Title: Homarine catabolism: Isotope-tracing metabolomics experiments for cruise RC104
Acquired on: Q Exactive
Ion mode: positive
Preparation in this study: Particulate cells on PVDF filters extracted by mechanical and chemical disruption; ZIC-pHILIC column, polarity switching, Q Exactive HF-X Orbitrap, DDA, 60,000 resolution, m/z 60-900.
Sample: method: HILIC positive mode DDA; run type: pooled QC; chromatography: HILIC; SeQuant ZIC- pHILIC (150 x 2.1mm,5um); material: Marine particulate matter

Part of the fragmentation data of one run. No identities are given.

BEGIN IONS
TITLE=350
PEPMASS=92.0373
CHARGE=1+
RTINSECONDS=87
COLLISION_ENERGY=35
52.0189 100
65.0266 17
70.9408 5
92.0375 11
END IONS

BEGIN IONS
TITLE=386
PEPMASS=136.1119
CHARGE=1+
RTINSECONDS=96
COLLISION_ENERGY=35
121.0886 1
136.1120 100
END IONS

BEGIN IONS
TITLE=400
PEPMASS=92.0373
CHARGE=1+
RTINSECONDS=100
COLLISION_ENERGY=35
52.0189 100
53.0743 5
55.9911 5
65.0267 17
75.8815 6
75.8932 7
92.0374 10
END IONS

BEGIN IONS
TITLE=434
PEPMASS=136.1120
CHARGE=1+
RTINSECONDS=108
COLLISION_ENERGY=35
121.0886 2
136.1120 100
END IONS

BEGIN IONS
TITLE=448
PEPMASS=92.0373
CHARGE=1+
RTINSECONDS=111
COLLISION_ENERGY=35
52.0189 100
64.0953 7
65.0267 17
66.0221 7
92.0375 16
END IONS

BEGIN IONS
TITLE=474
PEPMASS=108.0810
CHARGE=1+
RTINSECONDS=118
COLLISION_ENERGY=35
59.0737 1
108.0810 100
END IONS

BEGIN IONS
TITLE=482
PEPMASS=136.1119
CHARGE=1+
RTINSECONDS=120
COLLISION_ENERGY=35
121.0887 2
136.1120 100
END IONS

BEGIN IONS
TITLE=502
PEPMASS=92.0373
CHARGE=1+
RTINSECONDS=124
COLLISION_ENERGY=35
52.0189 100
65.0266 20
66.0220 8
92.0374 9
END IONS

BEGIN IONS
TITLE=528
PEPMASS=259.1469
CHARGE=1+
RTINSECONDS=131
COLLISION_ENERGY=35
57.0706 56
87.0445 43
93.0700 47
99.0445 88
114.0915 84
121.1012 74
133.1012 52
137.0599 40
157.1006 46
161.0959 38
171.1172 38
175.1115 58
213.1638 39
217.1591 100
END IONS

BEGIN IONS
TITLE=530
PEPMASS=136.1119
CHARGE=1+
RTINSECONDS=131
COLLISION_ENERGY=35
121.0888 2
136.1120 100
END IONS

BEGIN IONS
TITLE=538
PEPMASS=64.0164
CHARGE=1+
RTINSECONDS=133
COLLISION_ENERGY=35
64.0189 100
END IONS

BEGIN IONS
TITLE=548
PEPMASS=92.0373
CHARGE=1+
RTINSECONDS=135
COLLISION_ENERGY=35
52.0189 100
54.0035 7
64.0774 7
65.0266 22
73.0075 7
74.8967 7
92.0373 10
END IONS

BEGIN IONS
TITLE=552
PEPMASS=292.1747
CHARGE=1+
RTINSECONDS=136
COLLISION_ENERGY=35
99.0444 73
174.9660 42
190.0745 38
195.1222 81
257.1015 100
282.8930 47
292.1743 62
END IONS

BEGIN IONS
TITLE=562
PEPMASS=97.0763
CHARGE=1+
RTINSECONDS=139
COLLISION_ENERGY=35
56.0502 3
97.0764 100
END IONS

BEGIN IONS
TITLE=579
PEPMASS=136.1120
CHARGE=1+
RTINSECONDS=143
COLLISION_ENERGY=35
121.0887 2
136.1120 100
END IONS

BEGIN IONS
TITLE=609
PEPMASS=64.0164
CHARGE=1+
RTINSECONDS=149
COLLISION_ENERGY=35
62.1749 74
64.0189 100
END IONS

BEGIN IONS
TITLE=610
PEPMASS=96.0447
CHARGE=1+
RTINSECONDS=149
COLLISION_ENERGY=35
68.0502 2
96.0448 100
END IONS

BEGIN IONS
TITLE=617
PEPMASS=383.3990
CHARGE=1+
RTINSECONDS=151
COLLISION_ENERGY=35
51.0773 16
68.9896 18
129.1725 18
138.8799 18
141.8547 17
193.1332 100
218.8398 83
307.0412 17
313.1754 25
END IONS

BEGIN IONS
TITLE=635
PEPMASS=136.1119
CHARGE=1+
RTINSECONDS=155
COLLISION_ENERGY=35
121.0888 2
136.1120 100
END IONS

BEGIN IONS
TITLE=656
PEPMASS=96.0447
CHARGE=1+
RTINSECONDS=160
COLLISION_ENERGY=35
68.0502 2
81.0578 1
96.0448 100
END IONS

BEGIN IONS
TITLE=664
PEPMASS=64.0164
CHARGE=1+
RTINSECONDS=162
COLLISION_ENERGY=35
59.8720 66
61.1416 63
64.0189 100
END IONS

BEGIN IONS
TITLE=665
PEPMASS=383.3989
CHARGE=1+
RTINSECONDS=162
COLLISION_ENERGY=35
59.0071 16
61.9371 16
71.0863 19
117.0089 16
128.9534 22
139.1384 16
193.1331 100
218.8297 71
221.0791 19
313.1760 22
380.0455 19
END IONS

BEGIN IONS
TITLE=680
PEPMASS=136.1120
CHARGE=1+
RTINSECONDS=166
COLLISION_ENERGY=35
121.0888 2
136.1120 100
END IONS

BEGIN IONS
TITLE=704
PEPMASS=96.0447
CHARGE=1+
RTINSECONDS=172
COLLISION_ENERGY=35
68.0501 2
81.0579 1
96.0448 100
END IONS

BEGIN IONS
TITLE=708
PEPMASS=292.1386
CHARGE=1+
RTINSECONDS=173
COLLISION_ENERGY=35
77.0328 48
111.0365 58
126.9329 49
226.9256 78
234.0770 100
242.1534 53
255.1243 56
287.2963 56
END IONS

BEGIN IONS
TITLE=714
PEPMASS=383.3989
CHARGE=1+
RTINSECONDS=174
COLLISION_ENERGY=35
50.9446 18
73.9963 18
103.0827 18
128.9532 24
140.9078 19
145.0857 18
193.1337 100
313.1752 32
END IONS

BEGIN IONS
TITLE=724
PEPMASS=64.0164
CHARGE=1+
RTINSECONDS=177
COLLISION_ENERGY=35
61.5116 47
64.0189 100
END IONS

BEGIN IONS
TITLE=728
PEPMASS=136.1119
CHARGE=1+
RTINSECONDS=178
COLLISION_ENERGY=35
121.0887 2
136.1120 100
END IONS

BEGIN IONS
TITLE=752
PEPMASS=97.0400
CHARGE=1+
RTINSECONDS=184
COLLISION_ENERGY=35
69.0454 23
70.0658 1
97.0400 100
END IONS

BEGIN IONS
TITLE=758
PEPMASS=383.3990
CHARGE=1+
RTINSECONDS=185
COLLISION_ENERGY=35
67.0412 12
72.8841 14
72.9324 12
76.0036 13
193.1335 100
217.9400 65
246.8347 11
313.1754 32
END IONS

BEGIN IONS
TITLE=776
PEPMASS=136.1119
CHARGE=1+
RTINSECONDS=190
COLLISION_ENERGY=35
121.0887 2
136.1120 100
END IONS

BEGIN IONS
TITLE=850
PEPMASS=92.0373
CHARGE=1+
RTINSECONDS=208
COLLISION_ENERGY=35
52.0189 100
57.0077 8
65.0267 22
71.9086 7
92.0374 13
END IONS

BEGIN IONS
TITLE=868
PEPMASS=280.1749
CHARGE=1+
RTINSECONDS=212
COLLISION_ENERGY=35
58.0867 33
78.8950 38
83.8850 32
120.0808 58
150.0266 57
193.1340 42
219.8141 100
219.8252 42
220.0660 34
227.0081 36
239.1384 89
250.0170 37
END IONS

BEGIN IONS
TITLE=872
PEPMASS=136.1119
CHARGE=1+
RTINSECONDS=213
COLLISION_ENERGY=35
121.0888 2
136.1120 100
END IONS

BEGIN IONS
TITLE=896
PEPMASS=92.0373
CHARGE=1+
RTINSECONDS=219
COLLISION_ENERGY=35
52.0190 100
65.0267 20
66.0218 10
67.0888 7
69.8993 7
72.9050 9
73.0324 7
92.0373 9
END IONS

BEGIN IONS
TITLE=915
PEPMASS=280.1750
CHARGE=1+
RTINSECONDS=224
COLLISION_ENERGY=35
60.0344 41
78.0724 41
99.0443 39
120.0808 69
149.0229 69
239.1385 100
253.0231 46
258.2966 43
END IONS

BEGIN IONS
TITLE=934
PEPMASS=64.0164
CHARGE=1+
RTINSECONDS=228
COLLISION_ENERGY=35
53.2826 59
53.4791 61
53.8228 61
62.2575 60
62.2761 66
64.0188 100
END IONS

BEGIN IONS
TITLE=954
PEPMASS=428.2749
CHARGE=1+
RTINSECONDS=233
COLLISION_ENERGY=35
70.0681 45
79.0522 39
173.8237 46
193.1338 44
199.1700 47
199.8975 40
234.0765 44
325.3284 100
326.8894 46
END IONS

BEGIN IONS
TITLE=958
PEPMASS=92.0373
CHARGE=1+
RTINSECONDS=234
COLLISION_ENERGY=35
50.4306 10
52.0190 100
59.4868 10
64.2784 13
65.0266 34
69.3447 10
69.3537 10
69.3612 10
72.2690 10
72.3364 13
75.3658 9
78.8128 10
78.8304 9
92.0372 19
END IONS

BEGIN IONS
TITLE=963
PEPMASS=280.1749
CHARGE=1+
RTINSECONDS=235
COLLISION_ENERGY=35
120.0809 100
131.1734 36
139.9732 28
149.0235 54
150.0266 36
194.1262 33
239.1400 58
END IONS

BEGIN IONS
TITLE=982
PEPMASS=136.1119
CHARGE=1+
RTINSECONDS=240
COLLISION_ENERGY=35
121.0888 2
136.1120 100
END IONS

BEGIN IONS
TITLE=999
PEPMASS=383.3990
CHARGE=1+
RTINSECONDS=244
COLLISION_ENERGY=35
69.9104 16
136.0946 14
193.1335 100
272.0229 17
277.7662 17
313.1753 26
365.2065 30
END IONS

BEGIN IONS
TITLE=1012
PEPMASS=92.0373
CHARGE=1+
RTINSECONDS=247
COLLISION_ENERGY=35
51.2486 6
52.0189 100
65.0266 24
72.5748 7
75.7596 8
86.3371 11
92.0374 14
END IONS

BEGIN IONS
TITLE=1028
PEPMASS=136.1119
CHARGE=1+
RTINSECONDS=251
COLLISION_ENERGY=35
121.0889 2
136.1121 100
END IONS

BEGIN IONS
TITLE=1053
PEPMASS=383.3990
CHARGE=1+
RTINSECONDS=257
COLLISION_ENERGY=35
83.0373 11
165.1384 19
176.8869 12
193.1332 100
217.9060 58
271.9699 14
301.9977 17
313.1754 28
324.3919 15
352.0506 12
365.2063 20
END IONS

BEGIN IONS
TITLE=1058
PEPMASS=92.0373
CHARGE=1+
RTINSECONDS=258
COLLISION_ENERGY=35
52.0190 100
65.0267 24
66.0220 10
72.9885 6
85.0424 7
87.0604 6
92.0375 10
END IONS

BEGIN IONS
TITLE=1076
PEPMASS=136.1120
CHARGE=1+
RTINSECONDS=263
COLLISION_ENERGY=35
121.0888 2
136.1121 100
END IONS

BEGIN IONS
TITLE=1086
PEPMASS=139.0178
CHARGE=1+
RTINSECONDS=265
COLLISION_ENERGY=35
56.9656 8
121.0399 100
END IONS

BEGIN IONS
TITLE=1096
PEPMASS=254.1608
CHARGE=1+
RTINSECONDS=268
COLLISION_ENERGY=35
128.9534 8
149.0710 10
175.0504 6
192.0766 100
209.1031 89
217.9297 9
END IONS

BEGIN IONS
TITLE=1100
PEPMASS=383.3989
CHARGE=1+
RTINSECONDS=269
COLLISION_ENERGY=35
58.9626 14
67.8880 16
75.8993 16
75.9265 16
75.9450 17
91.1067 14
165.1388 22
193.1336 100
196.1693 18
205.1992 15
218.8335 67
313.1750 26
365.2046 25
END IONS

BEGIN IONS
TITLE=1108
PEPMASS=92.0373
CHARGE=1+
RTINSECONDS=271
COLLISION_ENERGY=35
52.0189 100
61.0260 7
64.0630 7
65.0267 19
78.9063 8
92.0374 15
END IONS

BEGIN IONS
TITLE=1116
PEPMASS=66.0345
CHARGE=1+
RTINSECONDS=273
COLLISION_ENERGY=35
50.6607 3
56.7740 3
59.0379 3
61.4225 3
63.8519 3
64.3641 3
66.0345 100
END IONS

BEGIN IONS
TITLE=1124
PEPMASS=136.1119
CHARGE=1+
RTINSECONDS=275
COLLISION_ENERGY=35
121.0887 2
136.1120 100
END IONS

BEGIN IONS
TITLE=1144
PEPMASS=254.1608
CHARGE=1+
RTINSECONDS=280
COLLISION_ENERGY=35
128.9536 5
149.0710 12
175.0501 5
192.0767 100
209.1033 93
END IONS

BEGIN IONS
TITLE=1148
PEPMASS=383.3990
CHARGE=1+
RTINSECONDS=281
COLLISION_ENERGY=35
66.9326 11
66.9608 12
75.9026 12
82.9578 17
86.9200 12
91.0447 13
145.0859 14
158.9911 15
174.8286 15
184.8323 13
193.1336 100
218.8318 58
313.1751 35
319.6814 14
END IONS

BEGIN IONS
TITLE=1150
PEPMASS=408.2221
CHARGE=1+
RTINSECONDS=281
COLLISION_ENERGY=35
57.9532 10
118.9954 9
130.9395 9
173.0804 12
215.1143 100
227.2715 11
301.9748 17
322.9115 12
362.8470 10
380.2413 13
END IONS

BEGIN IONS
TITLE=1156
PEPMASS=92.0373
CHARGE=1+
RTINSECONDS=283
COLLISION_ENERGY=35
52.0190 100
57.0774 8
65.0266 28
92.0375 9
END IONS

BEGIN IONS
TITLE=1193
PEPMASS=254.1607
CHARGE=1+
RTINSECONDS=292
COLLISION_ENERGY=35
149.0711 6
175.0500 4
192.0766 100
209.1032 94
218.0869 10
END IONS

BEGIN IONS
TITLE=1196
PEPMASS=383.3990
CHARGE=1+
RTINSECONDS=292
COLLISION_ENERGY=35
91.0558 12
93.9387 13
106.8997 12
135.0388 12
145.0863 13
193.1335 100
217.1898 12
218.8430 49
255.8510 14
261.7519 13
296.8077 13
313.1759 34
END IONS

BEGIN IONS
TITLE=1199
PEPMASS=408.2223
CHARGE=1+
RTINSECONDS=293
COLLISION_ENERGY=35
60.0274 62
75.9924 58
89.0602 89
152.9838 54
265.8239 68
271.9757 61
281.8534 67
301.9795 83
322.9104 100
354.8176 62
363.7324 56
367.2734 54
379.8557 64
END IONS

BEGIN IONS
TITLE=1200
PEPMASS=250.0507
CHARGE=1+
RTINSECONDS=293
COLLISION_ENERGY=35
63.9657 5
87.0434 6
160.9669 44
164.9053 6
192.0766 8
192.1628 6
194.1180 8
209.1033 7
226.9467 8
250.0508 100
END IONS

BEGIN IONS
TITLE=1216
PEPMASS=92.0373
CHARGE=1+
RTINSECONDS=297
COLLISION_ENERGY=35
52.0190 100
65.0267 18
71.0808 7
92.0374 11
END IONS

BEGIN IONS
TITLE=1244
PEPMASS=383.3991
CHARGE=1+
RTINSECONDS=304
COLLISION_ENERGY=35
85.0908 11
87.0241 12
90.9425 11
114.1065 12
193.1335 100
213.1962 13
218.8329 38
218.8456 23
260.8305 12
313.1753 33
365.2064 13
END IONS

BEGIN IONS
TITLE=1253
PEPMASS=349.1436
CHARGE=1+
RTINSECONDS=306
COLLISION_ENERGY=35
56.0463 10
57.0053 11
57.0629 10
79.0840 14
100.0909 11
100.1031 10
136.0617 20
142.8837 10
169.8142 13
214.9477 100
214.9607 20
283.0913 12
END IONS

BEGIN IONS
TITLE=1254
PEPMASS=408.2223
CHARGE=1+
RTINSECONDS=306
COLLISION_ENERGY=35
63.9284 53
89.0602 100
144.0524 53
183.1150 51
185.1353 54
195.1227 59
266.7042 52
274.9238 66
321.0995 52
383.8969 55
383.9452 47
END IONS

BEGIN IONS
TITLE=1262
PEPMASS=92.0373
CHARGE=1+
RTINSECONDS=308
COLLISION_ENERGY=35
52.0190 100
65.0267 20
79.9918 6
92.0374 15
END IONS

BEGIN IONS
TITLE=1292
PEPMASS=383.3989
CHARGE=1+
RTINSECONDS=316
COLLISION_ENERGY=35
55.0374 13
76.9929 12
99.9197 14
193.1338 100
221.0371 18
234.0774 20
244.7723 16
313.1753 47
365.2078 22
END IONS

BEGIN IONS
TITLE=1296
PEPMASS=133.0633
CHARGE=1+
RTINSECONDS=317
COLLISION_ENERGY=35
53.9363 86
78.9195 90
95.0166 87
108.9414 91
133.0637 100
END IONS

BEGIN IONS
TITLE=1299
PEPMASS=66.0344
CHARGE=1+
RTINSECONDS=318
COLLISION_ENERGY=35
57.3670 3
60.9215 3
66.0345 100
END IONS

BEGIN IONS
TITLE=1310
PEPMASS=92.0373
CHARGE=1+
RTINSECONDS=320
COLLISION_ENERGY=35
52.0190 100
65.0267 25
66.9552 8
88.9021 7
92.0372 12
END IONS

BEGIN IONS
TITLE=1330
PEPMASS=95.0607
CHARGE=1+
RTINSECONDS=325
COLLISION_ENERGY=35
53.9982 15
54.0346 26
67.0550 8
68.0502 10
72.0285 14
77.9926 7
81.0337 7
95.0609 100
END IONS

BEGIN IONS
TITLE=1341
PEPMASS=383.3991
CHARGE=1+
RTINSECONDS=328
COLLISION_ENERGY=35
51.0667 9
60.9468 11
99.8935 10
107.9673 12
145.0862 14
177.2244 9
182.8866 9
193.1335 67
215.1168 100
220.7840 9
223.8986 11
282.7130 10
302.0011 18
313.1762 25
END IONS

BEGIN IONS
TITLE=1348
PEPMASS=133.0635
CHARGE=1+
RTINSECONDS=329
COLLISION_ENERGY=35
83.0729 63
83.9540 55
86.0804 64
133.0640 100
END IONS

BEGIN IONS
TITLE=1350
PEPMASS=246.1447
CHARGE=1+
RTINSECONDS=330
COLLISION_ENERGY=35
63.9294 10
72.0814 32
86.0969 100
88.0762 16
130.0500 20
133.0610 35
147.0763 34
166.0859 15
212.0921 17
229.1186 16
229.1315 12
246.1443 47
END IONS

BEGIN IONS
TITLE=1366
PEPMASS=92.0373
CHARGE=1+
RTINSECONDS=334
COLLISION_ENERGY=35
52.0190 100
65.0267 29
66.0220 15
92.0373 20
END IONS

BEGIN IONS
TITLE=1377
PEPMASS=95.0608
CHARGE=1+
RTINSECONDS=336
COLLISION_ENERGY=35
53.9982 8
54.0347 27
67.0549 10
68.0502 5
72.0285 25
77.9925 6
95.0609 100
END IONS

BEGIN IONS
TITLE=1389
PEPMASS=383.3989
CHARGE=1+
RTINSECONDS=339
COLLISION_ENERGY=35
54.9684 12
62.9827 12
128.9539 14
134.9374 14
189.8863 13
193.1333 100
193.2040 17
219.9408 16
220.0277 40
220.0399 25
313.1760 40
END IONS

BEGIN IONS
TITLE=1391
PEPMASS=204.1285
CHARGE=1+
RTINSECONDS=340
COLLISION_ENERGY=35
59.0611 8
138.0547 5
146.0755 100
193.0342 4
END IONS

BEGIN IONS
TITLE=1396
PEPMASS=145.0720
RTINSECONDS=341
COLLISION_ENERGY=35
62.9298 1
100.0794 5
100.0855 3
101.0553 6
101.0614 4
101.0827 1
102.0586 3
121.9663 4
130.0532 3
130.0595 2
131.0566 1
145.0721 100
END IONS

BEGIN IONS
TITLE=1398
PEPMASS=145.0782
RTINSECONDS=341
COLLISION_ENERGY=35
100.0794 7
100.0855 5
101.0552 9
101.0614 7
101.0827 1
102.0585 4
121.9663 5
130.0532 5
130.0594 2
131.0564 1
145.0783 100
END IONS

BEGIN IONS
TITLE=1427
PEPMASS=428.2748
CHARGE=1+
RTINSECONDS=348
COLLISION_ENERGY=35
55.8951 35
78.9240 30
99.0445 40
103.1127 34
104.1433 38
193.1337 41
217.7989 38
267.7526 35
274.1799 34
308.3492 42
325.3297 100
339.8805 32
END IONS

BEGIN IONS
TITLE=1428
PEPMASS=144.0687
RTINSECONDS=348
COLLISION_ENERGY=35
99.0760 4
99.0822 3
100.0519 4
100.0582 3
100.0794 2
100.0857 1
101.0553 5
101.0613 2
121.9664 1
129.0499 2
129.0562 2
130.0532 1
144.0688 100
END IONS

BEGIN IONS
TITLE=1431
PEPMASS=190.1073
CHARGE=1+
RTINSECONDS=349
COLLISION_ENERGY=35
70.0658 4
98.0605 38
116.0709 100
131.0565 4
149.0233 6
175.0782 6
190.1088 16
END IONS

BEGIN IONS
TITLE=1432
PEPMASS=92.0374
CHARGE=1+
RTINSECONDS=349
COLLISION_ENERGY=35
51.5054 8
52.0190 100
65.0267 19
69.1208 7
69.2258 8
72.2129 10
72.2168 11
77.6381 8
92.0374 23
END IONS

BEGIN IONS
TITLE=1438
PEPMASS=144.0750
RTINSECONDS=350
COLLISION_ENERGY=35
99.0761 6
99.0823 5
100.0520 5
100.0582 5
100.0794 3
100.0857 1
101.0554 7
101.0615 3
102.0586 1
121.9665 1
129.0500 4
129.0563 2
130.0534 1
144.0752 100
END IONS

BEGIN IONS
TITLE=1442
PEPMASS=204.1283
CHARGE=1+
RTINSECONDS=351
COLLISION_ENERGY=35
59.0612 9
138.0553 5
146.0754 100
END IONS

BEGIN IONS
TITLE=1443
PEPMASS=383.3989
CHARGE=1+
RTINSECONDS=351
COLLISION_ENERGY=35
55.9815 13
64.9067 15
115.8746 17
128.9537 19
141.1208 15
165.1385 20
181.1969 15
193.1336 100
205.9448 15
224.9436 18
295.8945 17
313.1754 35
315.7194 15
364.8672 17
END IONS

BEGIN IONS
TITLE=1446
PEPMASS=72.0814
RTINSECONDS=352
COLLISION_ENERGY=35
55.0550 14
56.0503 1
57.0581 6
72.0815 100
END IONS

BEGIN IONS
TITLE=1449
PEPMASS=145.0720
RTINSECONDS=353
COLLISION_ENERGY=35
100.0794 5
100.0855 3
101.0552 5
101.0614 4
101.0827 1
102.0585 3
121.9663 1
130.0532 3
130.0594 2
131.0565 1
145.0721 100
END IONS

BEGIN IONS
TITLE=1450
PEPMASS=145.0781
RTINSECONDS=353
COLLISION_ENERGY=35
100.0794 8
100.0855 5
101.0553 9
101.0615 7
101.0826 2
102.0585 5
121.9663 3
130.0531 5
130.0594 3
145.0783 100
END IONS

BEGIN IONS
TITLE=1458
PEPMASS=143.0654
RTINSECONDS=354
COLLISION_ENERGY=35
98.0727 3
98.0789 1
99.0486 2
99.0547 1
99.0759 2
99.0823 1
100.0519 5
100.0580 1
101.0552 1
128.0466 2
128.0527 1
129.0499 1
143.0654 100
END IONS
